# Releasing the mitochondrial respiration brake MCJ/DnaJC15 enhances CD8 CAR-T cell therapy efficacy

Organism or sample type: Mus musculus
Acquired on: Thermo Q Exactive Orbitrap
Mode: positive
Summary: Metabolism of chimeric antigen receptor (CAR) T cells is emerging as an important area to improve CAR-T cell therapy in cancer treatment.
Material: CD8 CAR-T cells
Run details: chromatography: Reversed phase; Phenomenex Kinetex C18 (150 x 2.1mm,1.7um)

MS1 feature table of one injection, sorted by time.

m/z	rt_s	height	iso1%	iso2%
111.020	78	9.0e5	-	-
88.509	79	2.8e5	-	-
68.994	79	1.6e5	-	-
247.943	79	1.5e5	-	-
202.078	79	7.9e5	-	-
141.959	80	1.2e6	4	-
150.014	80	1.0e6	-	-
70.013	80	8.5e5	-	-
224.957	80	5.5e4	-	-
186.956	80	8.6e5	-	-
233.967	80	5.4e4	-	-
182.985	80	1.2e6	-	-
157.999	80	7.6e4	-	-
90.005	80	5.4e4	-	-
74.032	80	5.8e4	-	-
112.528	81	6.4e4	-	-
179.029	81	5.4e4	-	-
205.029	81	9.1e4	-	-
99.044	81	8.3e4	-	-
249.939	81	7.1e4	-	-
91.028	82	2.0e5	-	-
99.512	82	9.8e5	-	-
77.999	82	2.3e5	-	-
199.997	82	3.2e5	-	-
157.999	83	7.0e4	-	-
125.986	83	5.2e5	-	-
257.968	83	1.1e5	-	-
148.977	84	1.8e5	-	-
139.963	84	8.3e4	-	-
159.969	85	3.0e5	-	-
143.997	85	1.2e5	-	-
182.985	85	1.3e6	-	-
141.959	85	1.2e6	-	-
102.034	85	1.1e6	-	-
132.004	85	9.5e5	-	-
331.598	85	6.6e4	-	-
120.081	85	1.0e6	7	-
157.999	85	6.7e4	-	-
202.078	86	8.4e5	-	-
173.030	86	7.7e5	-	-
83.536	86	1.3e5	-	-
380.149	86	1.0e5	20	-
157.084	86	9.0e4	-	-
92.522	86	7.5e4	-	-
99.512	86	9.9e5	-	-
156.966	86	1.6e5	-	-
100.011	86	1.4e5	-	-
149.060	86	6.4e4	-	-
351.277	86	4.8e4	-	-
154.967	86	9.7e4	-	-
83.517	86	6.2e4	-	-
114.074	87	7.2e4	-	-
235.039	87	5.9e4	-	-
209.981	87	7.3e4	-	-
101.060	87	5.6e4	-	-
202.078	89	8.3e5	-	-
325.233	89	1.3e5	-	-
237.087	89	7.8e4	-	-
231.084	89	4.8e4	-	-
82.022	89	1.2e5	-	-
110.542	90	1.5e5	-	-
328.974	91	6.9e4	-	-
102.034	91	1.0e6	-	-
236.939	93	1.1e5	-	-
139.982	93	7.1e4	-	-
110.522	97	8.3e4	-	-
158.006	98	9.4e4	-	-
100.076	98	2.3e5	-	-
234.079	99	5.1e5	11	4
176.972	99	3.2e5	-	-
99.512	100	9.7e5	-	-
186.956	100	9.0e5	-	-
110.522	101	8.6e4	-	-
404.236	101	4.9e5	-	-
158.005	101	6.0e4	-	-
240.181	101	6.0e5	10	-
271.227	101	1.0e5	21	-
124.039	101	5.8e4	-	-
133.086	101	5.5e4	-	-
199.988	101	3.2e5	-	-
194.118	101	2.1e5	-	-
212.149	101	1.1e5	-	-
184.961	101	6.3e4	-	-
233.079	101	5.3e4	-	-
177.112	101	5.0e4	-	-
99.014	102	1.2e5	-	-
303.884	102	7.1e4	-	-
456.046	102	4.9e4	-	-
210.112	102	7.7e4	-	-
204.967	102	7.2e4	-	-
231.084	102	4.4e5	10	-
242.100	102	6.6e4	-	-
227.983	102	6.3e4	-	-
549.078	103	1.0e6	39	-
220.118	103	5.7e5	9	4
209.102	103	2.4e5	8	-
149.956	103	8.4e4	-	-
312.132	103	4.6e5	40	-
206.139	103	2.9e5	11	6
228.121	103	1.2e5	-	-
436.139	103	9.0e4	-	-
203.139	103	8.0e4	-	-
173.078	103	5.6e4	-	-
200.603	103	1.8e5	21	-
265.188	103	8.9e4	-	-
280.157	103	8.2e4	-	-
187.094	103	7.7e4	-	-
233.150	103	6.2e4	-	-
396.544	103	4.6e5	-	-
397.046	103	1.1e5	-	-
243.183	104	3.0e5	23	-
287.201	104	1.0e5	-	-
325.089	104	7.3e4	-	-
712.363	104	2.8e5	-	-
712.507	104	2.2e5	-	-
830.589	104	2.0e5	116	-
247.129	104	1.8e5	-	-
302.196	104	1.5e5	-	-
712.793	104	7.9e4	-	-
309.214	104	6.9e4	-	-
452.531	104	6.2e4	-	-
277.126	104	5.5e4	-	-
286.176	104	5.1e4	-	-
712.220	104	3.1e5	-	-
712.077	104	2.2e5	-	-
830.756	104	2.1e5	91	-
712.650	104	1.3e5	-	-
711.934	104	1.3e5	29	-
623.318	104	9.1e4	-	-
99.014	104	8.4e4	-	-
621.946	104	8.0e4	-	-
439.676	104	6.8e4	-	-
836.909	104	6.0e4	54	-
827.923	104	1.2e6	126	-
828.424	104	1.1e6	-	-
710.365	104	9.7e5	-	-
417.549	104	8.9e5	28	-
621.444	104	8.0e5	-	-
621.319	104	7.7e5	-	-
709.649	104	6.8e5	38	-
621.570	104	5.9e5	-	-
710.508	104	5.0e5	-	-
621.194	104	5.0e5	67	-
827.756	104	4.4e5	84	-
621.069	104	2.3e5	-	-
621.820	104	2.1e5	-	-
232.154	104	1.9e5	-	-
90.009	104	1.1e5	-	-
78.882	104	1.0e5	-	-
78.898	104	1.0e5	-	-
623.444	104	9.9e4	-	-
446.552	104	9.3e4	-	-
331.228	104	8.3e4	-	-
78.914	104	7.5e4	-	-
78.866	104	7.4e4	-	-
623.569	104	7.4e4	-	-
92.011	104	7.3e4	-	-
92.029	104	7.2e4	-	-
830.421	104	7.1e4	-	-
823.596	105	1.5e5	-	-
823.429	105	1.0e5	104	-
706.513	105	9.0e4	-	-
705.797	105	7.7e4	45	-
618.199	105	7.3e4	-	-
823.931	105	7.3e4	-	-
617.823	105	6.4e4	-	-
301.126	105	6.4e4	-	-
299.126	105	5.7e4	-	-
201.073	105	2.5e5	-	-
706.084	105	2.1e5	-	-
705.940	105	1.8e5	-	-
706.227	105	1.5e5	-	-
152.128	105	1.4e5	-	-
706.370	105	1.3e5	-	-
429.234	105	1.2e5	-	-
477.933	105	1.2e5	-	-
219.054	105	1.2e5	-	-
116.547	105	1.0e5	-	-
618.074	105	9.2e4	-	-
282.661	105	8.7e4	-	-
128.055	105	7.1e4	-	-
199.126	105	7.1e4	-	-
221.577	105	6.7e4	-	-
137.041	105	5.8e4	-	-
234.019	105	4.9e4	-	-
179.091	105	4.9e4	-	-
240.152	105	9.7e5	-	-
135.102	105	2.3e5	-	-
117.091	105	2.3e5	-	-
229.155	105	1.0e5	-	-
316.197	105	9.9e4	-	-
321.152	105	5.2e4	-	-
235.118	105	5.1e4	-	-
275.110	106	9.0e5	10	12
203.091	106	6.0e5	-	-
253.128	106	5.1e5	12	-
248.095	106	4.2e5	-	-
231.120	106	3.6e5	-	-
270.155	106	3.5e5	-	-
298.186	106	1.4e5	-	-
99.014	106	1.3e5	-	-
187.094	106	1.1e5	-	-
165.112	106	1.1e5	-	-
112.520	106	9.9e4	-	-
133.086	106	9.0e4	-	-
393.223	106	7.4e4	-	-
229.104	106	7.2e4	-	-
258.113	106	6.9e4	-	-
114.972	106	6.3e4	-	-
222.149	106	5.9e4	-	-
286.998	106	5.6e4	-	-
150.128	106	5.5e4	-	-
207.123	106	5.2e4	-	-
146.118	106	5.1e4	-	-
231.170	106	3.7e5	-	-
243.084	106	3.2e5	-	-
74.096	106	2.3e5	-	-
468.750	106	1.7e5	53	-
562.500	106	1.7e5	-	-
178.134	106	1.7e5	-	-
562.299	106	1.6e5	-	-
84.044	106	1.5e5	-	-
468.583	106	1.5e5	91	-
90.008	106	1.4e5	-	-
562.099	106	1.2e5	-	-
76.039	106	9.8e4	-	-
102.055	106	9.5e4	-	-
242.011	106	8.9e4	-	-
320.207	106	8.2e4	-	-
281.113	106	7.5e4	-	-
364.187	106	6.0e4	-	-
129.055	106	5.2e4	-	-
241.105	106	5.1e4	-	-
305.157	106	1.1e6	11	-
275.142	106	8.5e5	10	-
319.136	106	4.1e5	11	-
328.233	106	3.9e5	15	-
229.118	106	1.3e5	-	-
342.212	106	1.0e5	-	-
370.486	106	9.2e4	-	-
229.137	106	8.7e4	-	-
562.700	106	8.1e4	-	-
260.095	106	7.2e4	-	-
244.011	106	6.6e4	-	-
128.071	106	5.4e4	-	-
314.181	106	6.0e5	12	-
297.154	106	2.5e5	-	-
200.089	106	2.1e5	-	-
331.223	106	1.3e5	-	-
372.259	106	1.2e5	-	-
112.520	106	1.1e5	-	-
158.096	106	8.2e4	-	-
211.094	106	6.1e4	-	-
216.138	106	5.7e4	-	-
236.165	106	4.9e4	-	-
201.110	107	9.5e5	-	-
327.201	107	6.2e5	14	-
349.183	107	3.8e5	12	-
179.128	107	2.4e5	-	-
251.048	107	1.4e5	-	-
224.186	107	9.9e4	-	-
183.100	107	7.4e4	-	-
328.160	107	7.1e4	-	-
274.111	107	5.9e4	-	-
196.154	107	5.6e4	-	-
868.871	107	5.0e4	-	-
262.111	107	1.2e6	10	-
135.102	107	5.3e5	-	-
358.207	107	5.2e5	12	-
371.228	107	3.9e5	17	-
393.209	107	3.0e5	-	-
209.138	107	2.3e5	-	-
225.110	107	1.9e5	-	-
363.163	107	1.9e5	-	-
253.165	107	1.6e5	-	-
246.170	107	1.0e5	-	-
457.181	107	9.6e4	-	-
341.181	107	9.2e4	-	-
246.206	107	8.8e4	-	-
402.233	107	4.1e5	-	-
304.212	107	3.1e5	-	-
334.222	107	2.3e5	-	-
245.100	107	1.9e5	-	-
245.186	107	1.5e5	-	-
223.118	107	1.1e5	-	-
407.189	107	9.7e4	-	-
240.144	107	8.2e4	-	-
208.094	107	8.1e4	-	-
215.089	107	7.6e4	-	-
416.285	107	7.4e4	-	-
460.312	107	5.0e4	-	-
226.165	107	5.0e4	-	-
432.280	107	1.3e6	20	-
353.117	107	4.3e5	18	-
196.094	107	3.9e5	-	-
446.260	107	2.8e5	-	-
156.102	107	2.8e5	-	-
415.254	107	2.7e5	16	-
138.055	107	2.7e5	-	-
174.112	107	2.6e5	-	-
227.175	107	2.1e5	-	-
544.537	107	2.0e5	38	-
423.498	107	1.9e5	74	-
437.236	107	1.9e5	-	-
544.287	107	1.8e5	87	-
249.157	107	9.3e4	-	-
385.207	107	6.4e4	-	-
476.307	108	1.0e6	23	-
381.100	108	2.6e5	34	-
490.286	108	2.0e5	-	-
459.280	108	1.9e5	24	-
279.170	108	1.9e5	-	-
481.262	108	1.5e5	-	-
160.133	108	1.4e5	-	-
270.191	108	1.3e5	-	-
182.115	108	1.2e5	-	-
357.088	108	1.2e5	-	-
275.146	108	1.1e5	-	-
525.288	108	8.9e4	-	-
789.870	108	8.6e4	-	-
451.215	108	7.0e4	-	-
417.495	108	5.5e4	-	-
288.069	108	1.1e6	25	-
100.510	108	8.3e5	-	-
520.333	108	6.6e5	25	-
564.359	108	5.4e5	25	-
289.162	108	3.7e5	16	-
314.217	108	2.5e5	-	-
267.180	108	2.0e5	-	-
257.100	108	1.8e5	-	-
245.136	108	1.7e5	-	-
112.519	108	1.7e5	-	-
289.066	108	1.6e5	-	-
503.306	108	1.3e5	-	-
284.170	108	1.3e5	-	-
575.130	108	1.2e5	-	-
547.333	108	1.1e5	-	-
714.810	108	1.1e5	-	-
217.107	108	9.7e4	-	-
648.344	108	9.2e4	85	-
648.511	108	8.8e4	-	-
160.043	108	8.8e4	-	-
245.096	108	8.5e4	-	-
297.191	108	8.4e4	-	-
159.084	108	8.0e4	-	-
416.094	108	7.8e4	-	-
112.517	108	7.4e4	-	-
289.126	108	7.1e4	-	-
83.777	108	7.1e4	-	-
412.210	108	7.0e4	-	-
348.238	108	7.0e4	-	-
129.055	108	6.5e4	-	-
240.045	108	6.4e4	-	-
94.546	108	6.2e4	-	-
167.070	108	5.6e4	-	-
78.999	108	5.3e4	-	-
560.328	108	5.1e4	-	-
114.092	108	9.4e5	-	-
608.386	108	3.3e5	32	-
652.412	108	2.5e5	24	-
318.227	108	1.4e5	-	-
340.209	108	1.3e5	-	-
696.438	108	1.3e5	-	-
578.339	108	1.1e5	-	-
258.116	108	8.6e4	-	-
76.039	108	7.4e4	-	-
857.370	108	7.3e4	-	-
123.041	108	5.7e4	-	-
139.075	108	5.5e4	-	-
340.260	108	5.5e4	-	-
79.018	108	5.3e4	-	-
319.173	108	5.2e4	-	-
379.249	109	2.5e5	38	-
357.236	109	2.4e5	-	-
358.244	109	1.8e5	-	-
370.735	109	1.6e5	-	-
348.722	109	1.5e5	-	-
99.014	109	1.4e5	-	-
328.197	109	1.3e5	-	-
362.222	109	1.1e5	-	-
126.972	109	9.1e4	-	-
260.186	109	8.2e4	-	-
381.726	109	7.9e4	-	-
622.365	109	7.5e4	-	-
178.991	109	6.7e4	-	-
108.518	109	6.0e4	-	-
650.396	109	5.5e4	-	-
104.030	109	5.2e4	-	-
301.126	109	5.1e4	-	-
241.204	109	1.3e6	29	-
193.143	109	9.6e5	9	-
401.262	109	3.1e5	33	-
423.275	109	2.4e5	-	-
238.201	109	2.3e5	-	-
467.301	109	2.1e5	51	-
402.270	109	2.0e5	-	-
223.094	109	2.0e5	-	-
445.288	109	2.0e5	55	-
243.099	109	1.5e5	-	-
180.099	109	1.3e5	-	-
